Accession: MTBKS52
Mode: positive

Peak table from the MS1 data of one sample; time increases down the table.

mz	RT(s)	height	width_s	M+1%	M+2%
135.946	4	5.1e0	8	-	-
183.971	5	2.0e0	4	-	-
111.027	6	6.1e0	7	-	-
186.967	7	2.4e1	6	-	-
125.968	7	3.0e0	5	-	-
153.954	8	4.1e0	4	-	-
137.967	8	3.0e0	3	-	-
129.039	8	3.0e0	5	-	-
144.954	8	3.0e0	3	-	-
186.958	9	2.0e1	4	-	-
241.883	10	1.1e1	3	-	-
236.950	10	1.0e1	4	-	-
111.977	11	5.1e0	4	-	-
156.971	11	5.1e0	4	-	-
182.967	11	7.1e0	4	-	-
267.890	11	2.0e0	5	-	-
112.968	12	8.1e0	6	-	-
107.951	12	7.1e0	7	-	-
135.949	13	1.3e1	6	-	-
102.096	13	7.1e0	7	-	-
102.008	13	5.1e0	7	-	-
137.972	14	4.1e0	3	-	-
112.955	14	7.2e0	4	-	-
159.962	15	1.0e1	7	-	-
195.916	15	5.8e0	4	-	-
128.953	16	2.9e1	11	-	-
141.005	16	4.1e0	7	-	-
145.933	17	1.9e1	6	-	-
114.969	17	9.1e0	4	-	-
139.962	17	1.3e1	10	-	-
182.975	17	1.1e1	4	-	-
143.962	18	1.8e1	3	-	-
154.976	18	1.0e1	3	-	-
193.941	18	3.0e0	4	-	-
131.972	19	3.0e0	4	-	-
149.958	19	4.3e0	4	-	-
107.955	21	9.1e0	4	-	-
156.976	22	5.1e0	4	-	-
145.939	22	2.4e1	3	-	-
111.971	22	3.0e0	4	-	-
159.970	23	8.1e0	6	-	-
135.948	23	8.1e0	5	-	-
158.008	23	9.5e0	3	-	-
139.030	24	5.1e0	3	-	-
143.962	25	1.5e1	5	-	-
114.960	25	5.3e0	4	-	-
100.506	26	3.0e0	4	-	-
187.969	26	3.0e0	3	-	-
140.994	26	6.0e0	4	-	-
139.025	27	5.7e0	4	-	-
128.955	28	3.0e1	7	-	-
117.940	28	1.2e1	4	-	-
139.971	28	1.2e1	5	-	-
262.853	28	4.1e0	4	-	-
102.093	29	6.1e0	7	-	-
195.910	29	6.1e0	6	-	-
163.942	30	7.1e0	7	-	-
241.891	30	6.1e0	6	-	-
149.031	30	3.0e0	5	-	-
143.956	31	1.4e1	7	-	-
117.935	31	1.1e1	2	-	-
453.778	31	4.1e0	4	-	-
126.971	32	4.1e0	3	-	-
101.961	33	5.1e0	4	-	-
105.971	33	3.0e0	3	-	-
130.969	33	3.6e1	18	-	-
149.947	35	6.1e0	5	-	-
139.024	37	6.1e0	5	-	-
102.096	37	6.1e0	4	-	-
128.956	37	3.0e1	6	-	-
186.965	37	2.2e1	7	-	-
158.002	38	7.1e0	6	-	-
100.934	39	5.1e0	4	-	-
102.092	40	8.1e0	3	-	-
146.167	41	2.9e1	5	-	-
185.965	42	2.4e1	3	-	-
330.857	42	2.0e1	2	-	-
124.041	42	6.6e0	4	-	-
301.903	43	3.7e1	2	-	-
243.024	43	3.3e1	3	-	-
123.042	43	3.1e1	3	-	-
556.863	43	2.9e1	3	-	-
272.956	43	2.1e1	4	-	-
153.036	43	2.0e1	4	-	-
170.069	43	1.7e1	3	-	-
107.965	43	9.0e0	4	-	-
424.889	43	8.1e0	4	-	-
481.860	43	2.3e1	4	-	-
110.268	43	2.1e1	2	-	-
446.831	43	1.8e1	4	-	-
816.787	43	1.0e1	4	-	-
127.030	43	9.4e0	4	-	-
263.938	44	3.9e1	3	-	-
151.955	44	1.7e1	4	-	-
105.964	44	1.3e1	2	-	-
956.541	47	3.7e1	2	-	-
1089.493	47	3.5e1	4	-	-
988.554	47	3.2e1	3	-	-
916.557	47	3.3e1	3	-	-
202.952	51	1.4e1	5	-	-
127.043	52	2.9e1	3	-	-
114.975	53	1.4e1	4	-	-
513.130	54	2.1e1	3	-	-
161.093	55	3.4e1	5	-	-
133.063	56	2.0e1	4	-	-
708.236	57	3.1e1	3	-	-
115.040	57	2.2e1	3	-	-
136.065	57	3.9e1	2	-	-
448.175	57	3.0e1	4	-	-
462.191	57	1.9e1	6	-	-
204.090	57	1.5e1	4	-	-
120.072	57	1.3e1	3	-	-
776.118	58	3.0e1	3	-	-
631.156	58	2.9e1	4	-	-
354.117	58	2.4e1	4	-	-
775.141	58	1.8e1	2	-	-
553.065	59	2.5e1	2	-	-
652.945	60	1.2e1	2	-	-
934.083	60	5.1e0	3	-	-
230.997	61	2.2e1	9	-	-
102.057	61	1.3e1	5	-	-
241.929	62	5.1e0	5	-	-
189.039	63	1.1e1	8	-	-
333.975	63	1.0e1	4	-	-
405.023	63	8.1e0	3	-	-
105.108	63	5.8e0	3	-	-
364.011	64	6.1e0	6	-	-
202.953	64	3.0e0	4	-	-
141.967	64	1.5e1	4	-	-
606.862	64	2.9e0	5	-	-
396.038	65	2.3e1	3	-	-
322.975	66	2.5e1	6	-	-
205.953	67	2.7e1	5	-	-
348.082	67	2.4e1	3	-	-
393.992	67	1.5e1	4	-	-
231.964	67	9.1e0	3	-	-
493.879	67	3.6e0	6	-	-
276.128	67	1.7e1	2	-	-
143.957	67	1.1e1	4	-	-
451.048	68	6.1e0	3	-	-
363.010	69	3.1e1	3	-	-
115.043	69	1.1e1	7	-	-
460.195	69	4.1e0	6	-	-
139.036	69	1.4e1	5	-	-
130.969	70	1.8e1	5	-	-
141.965	71	2.8e1	3	-	-
143.040	71	8.1e0	5	-	-
143.962	71	8.1e0	3	-	-
365.101	72	1.4e1	6	-	-
113.967	73	2.5e1	14	-	-
171.035	73	4.1e0	2	-	-
138.049	73	3.0e0	3	-	-
130.050	73	1.9e1	8	-	-
338.107	73	6.1e0	3	-	-
128.953	74	2.5e1	8	-	-
543.135	74	7.1e0	4	-	-
172.981	74	3.0e0	5	-	-
429.215	74	2.0e0	4	-	-
277.110	74	2.8e1	3	-	-
118.944	74	4.1e0	4	-	-
174.072	75	1.2e1	2	-	-
112.956	75	6.1e0	4	-	-
100.932	75	3.0e0	4	-	-
143.045	76	5.5e0	5	-	-
263.017	77	2.3e1	7	-	-
495.030	77	7.1e0	3	-	-
135.951	77	3.0e0	4	-	-
107.949	77	2.0e0	4	-	-
440.043	78	5.1e0	6	-	-
130.090	78	1.5e1	3	-	-
133.059	78	6.4e0	4	-	-
370.051	78	4.1e0	5	-	-
405.038	79	4.1e0	3	-	-
275.972	79	5.1e0	4	-	-
130.967	80	2.5e1	4	-	-
320.160	80	5.1e0	3	-	-
141.022	81	1.8e1	5	-	-
148.067	81	1.3e1	5	-	-
141.018	81	1.2e1	6	-	-
213.964	81	5.1e0	5	-	-
514.981	81	3.0e0	3	-	-
101.045	81	2.0e0	3	-	-
601.092	82	4.1e0	3	-	-
429.946	82	4.1e0	4	-	-
330.950	82	3.0e0	4	-	-
113.967	82	2.0e1	6	-	-
104.110	82	1.6e1	7	-	-
114.974	82	9.8e0	3	-	-
333.968	82	5.1e0	3	-	-
140.953	82	5.1e0	5	-	-
115.040	83	1.1e1	4	-	-
123.006	83	7.1e0	3	-	-
469.935	83	4.1e0	5	-	-
184.078	83	3.0e0	5	-	-
113.032	83	1.5e1	4	-	-
464.995	83	1.4e1	5	-	-
127.039	83	9.0e0	3	-	-
130.055	84	1.1e1	4	-	-
361.971	84	5.4e0	4	-	-
267.959	84	2.0e0	5	-	-
317.947	84	8.1e0	4	-	-
451.973	84	5.1e0	3	-	-
346.132	84	5.1e0	4	-	-
431.953	84	4.8e0	3	-	-
104.055	85	2.8e1	4	-	-
130.971	85	2.4e1	7	-	-
172.092	85	2.0e0	4	-	-
158.967	85	2.9e1	9	-	-
123.057	85	7.1e0	7	-	-
562.184	85	3.0e0	4	-	-
277.038	86	1.7e1	9	-	-
128.953	86	1.5e1	3	-	-
143.958	86	1.0e1	3	-	-
361.949	86	5.1e0	3	-	-
145.048	88	3.0e0	3	-	-
228.051	88	2.5e1	3	-	-
123.014	88	1.5e1	3	-	-
123.009	89	2.0e1	3	-	-
148.064	89	1.1e1	5	-	-
643.163	89	1.1e1	3	-	-
152.057	89	7.1e0	5	-	-
352.086	89	5.1e0	5	-	-
189.127	89	2.6e1	3	-	-
287.985	90	2.6e1	3	-	-
187.113	90	1.8e1	4	-	-
452.004	90	1.7e1	5	-	-
201.958	90	2.9e1	4	-	-
291.963	90	1.8e1	5	-	-
683.912	90	1.3e1	2	-	-
115.055	92	7.1e0	3	-	-
116.076	92	6.1e0	3	-	-
188.093	93	1.5e1	4	-	-
128.037	94	3.0e0	6	-	-
130.051	95	3.1e1	5	-	-
112.960	95	6.4e0	5	-	-
130.971	95	3.0e1	9	-	-
115.969	95	4.1e0	5	-	-
162.072	95	3.0e0	6	-	-
182.961	96	3.0e0	4	-	-
228.972	96	3.1e1	5	-	-
170.087	96	1.6e1	4	-	-
158.008	96	9.1e0	5	-	-
256.964	96	6.1e0	6	-	-
130.005	97	5.1e0	4	-	-
116.072	98	4.1e0	4	-	-
140.989	98	4.1e0	5	-	-
332.162	99	7.1e0	3	-	-
182.952	99	6.1e0	3	-	-
149.039	99	3.0e0	4	-	-
183.981	99	2.0e0	3	-	-
117.936	99	7.9e0	8	-	-
302.878	99	2.0e0	5	-	-
121.069	100	1.0e1	6	-	-
104.107	100	7.1e0	4	-	-
114.968	100	7.1e0	6	-	-
643.174	101	2.2e1	4	-	-
124.052	102	2.3e1	5	-	-
202.960	102	8.1e0	4	-	-
128.955	102	2.8e1	8	-	-
182.089	102	1.7e1	4	-	-
106.993	103	5.8e0	3	-	-
101.032	104	5.0e0	4	-	-
130.054	105	2.9e1	3	-	-
148.065	105	6.1e0	3	-	-
302.142	105	2.0e0	4	-	-
245.074	107	3.1e0	2	-	-
172.061	108	9.1e0	5	-	-
102.013	108	5.1e0	5	-	-
514.133	109	1.7e1	9	-	-
104.108	109	7.4e0	4	-	-
118.952	109	5.1e0	4	-	-
102.091	109	5.1e0	3	-	-
133.049	109	4.1e0	8	-	-
130.014	109	2.0e0	3	-	-
128.953	109	2.7e1	4	-	-
322.588	110	2.4e1	6	21	-
128.958	111	2.9e1	3	-	-
343.994	111	1.0e1	3	-	-
111.019	112	4.1e0	3	-	-
666.081	112	3.5e1	3	-	-
229.163	112	3.4e1	3	-	-
130.969	112	2.6e1	9	-	-
159.973	112	5.1e0	4	-	-
170.090	112	3.0e0	6	-	-
275.569	113	2.3e1	3	-	-
485.139	113	1.6e1	4	-	-
308.586	113	1.5e1	2	-	-
299.074	113	1.2e1	4	-	-
143.038	113	4.1e0	3	-	-
243.055	113	1.5e1	3	-	-
309.103	113	1.0e1	4	-	-
152.060	114	3.4e1	3	-	-
486.131	114	7.1e0	4	-	-
124.052	114	5.1e0	5	-	-
127.967	114	3.0e0	3	-	-
112.024	114	3.0e0	4	-	-
139.993	114	3.0e0	6	-	-
115.970	115	9.1e0	4	-	-
111.027	115	6.1e0	5	-	-
112.961	115	6.1e0	4	-	-
113.971	116	2.6e1	4	-	-
145.014	116	1.3e1	4	-	-
133.049	116	5.1e0	4	-	-
185.024	116	4.1e0	3	-	-
375.214	117	4.1e0	3	-	-
186.960	117	1.3e1	9	-	-
351.078	118	3.0e0	3	-	-
194.112	118	3.0e0	4	-	-
179.075	118	3.0e0	2	-	-
462.257	118	1.3e1	4	-	-
100.508	119	2.2e0	3	-	-
143.963	120	1.3e1	4	-	-
145.939	120	8.1e0	4	-	-
175.055	120	3.0e0	5	-	-
649.235	121	1.1e1	3	-	-
102.091	121	3.0e0	5	-	-
100.516	121	3.0e0	5	-	-
116.075	122	2.2e1	4	-	-
128.033	123	5.1e0	4	-	-
143.974	124	8.1e0	4	-	-
276.158	124	6.1e0	5	-	-
202.961	124	8.1e0	4	-	-
186.962	125	1.5e1	6	-	-
112.951	125	5.1e0	4	-	-
155.007	125	5.3e0	5	-	-
136.072	126	5.1e0	3	-	-
117.943	126	4.1e0	4	-	-
111.020	126	1.0e1	7	-	-
115.970	126	5.4e0	4	-	-
175.047	126	2.0e0	6	-	-
130.972	127	3.2e1	14	-	-
241.161	127	1.8e1	4	-	-
112.960	128	7.8e0	6	-	-
137.967	128	4.1e0	3	-	-
189.967	128	3.0e0	6	-	-
120.079	128	4.1e0	3	-	-
156.030	129	1.4e1	2	-	-
100.509	129	9.1e0	5	-	-
114.970	129	1.3e1	4	-	-
130.972	131	3.7e1	2	-	-
115.967	131	7.1e0	4	-	-
113.969	131	3.5e1	6	-	-
117.954	132	9.7e0	3	-	-
182.965	132	4.8e0	5	-	-
147.051	133	3.0e0	4	-	-
171.997	134	3.0e0	4	-	-
303.079	135	2.0e0	5	-	-
241.176	135	5.0e0	4	-	-
132.103	136	5.1e0	5	-	-
100.510	136	3.0e0	8	-	-
227.106	138	3.0e0	5	-	-
147.942	138	3.0e0	5	-	-
155.007	139	9.1e0	7	-	-
310.170	139	9.1e0	3	-	-
145.928	140	7.4e0	6	-	-
102.012	140	7.1e0	5	-	-
102.092	140	6.8e0	7	-	-
153.950	140	3.0e0	4	-	-
101.508	140	2.0e0	7	-	-
128.956	141	3.6e1	17	-	-
114.974	141	1.2e1	6	-	-
286.132	141	9.5e0	3	-	-
203.051	141	4.1e0	6	-	-
297.104	142	1.0e1	4	-	-
102.019	142	7.1e0	3	-	-
162.014	142	5.3e0	4	-	-
140.992	142	5.1e0	4	-	-
426.211	142	2.0e0	4	-	-
115.966	143	9.1e0	5	-	-
110.022	143	6.1e0	4	-	-
159.963	144	6.1e0	4	-	-
143.043	144	4.1e0	9	-	-
101.057	144	2.0e0	5	-	-
100.504	145	6.1e0	4	-	-
116.077	145	3.0e0	3	-	-
127.966	145	2.0e0	5	-	-
143.973	145	5.1e0	4	-	-
305.131	146	2.5e1	4	-	-
130.012	147	7.1e0	6	-	-
128.955	149	3.4e1	10	-	-
145.937	149	1.3e1	8	-	-
114.975	149	1.0e1	8	-	-
111.524	149	3.0e0	4	-	-
112.017	149	6.1e0	4	-	-
143.967	150	6.5e0	5	-	-
307.085	150	5.1e0	5	-	-
110.023	150	5.1e0	4	-	-
146.937	150	2.0e0	4	-	-
112.960	151	8.1e0	4	-	-
189.960	151	1.9e1	3	-	-
100.514	151	4.1e0	4	-	-
169.998	151	3.0e0	4	-	-
171.992	152	6.9e0	4	-	-
103.057	153	2.8e1	2	-	-
149.065	153	2.3e1	4	-	-
107.050	153	1.1e1	3	-	-
140.974	154	4.1e0	2	-	-
110.019	155	5.1e0	8	-	-
132.960	156	2.0e0	4	-	-
111.989	157	9.1e0	6	-	-
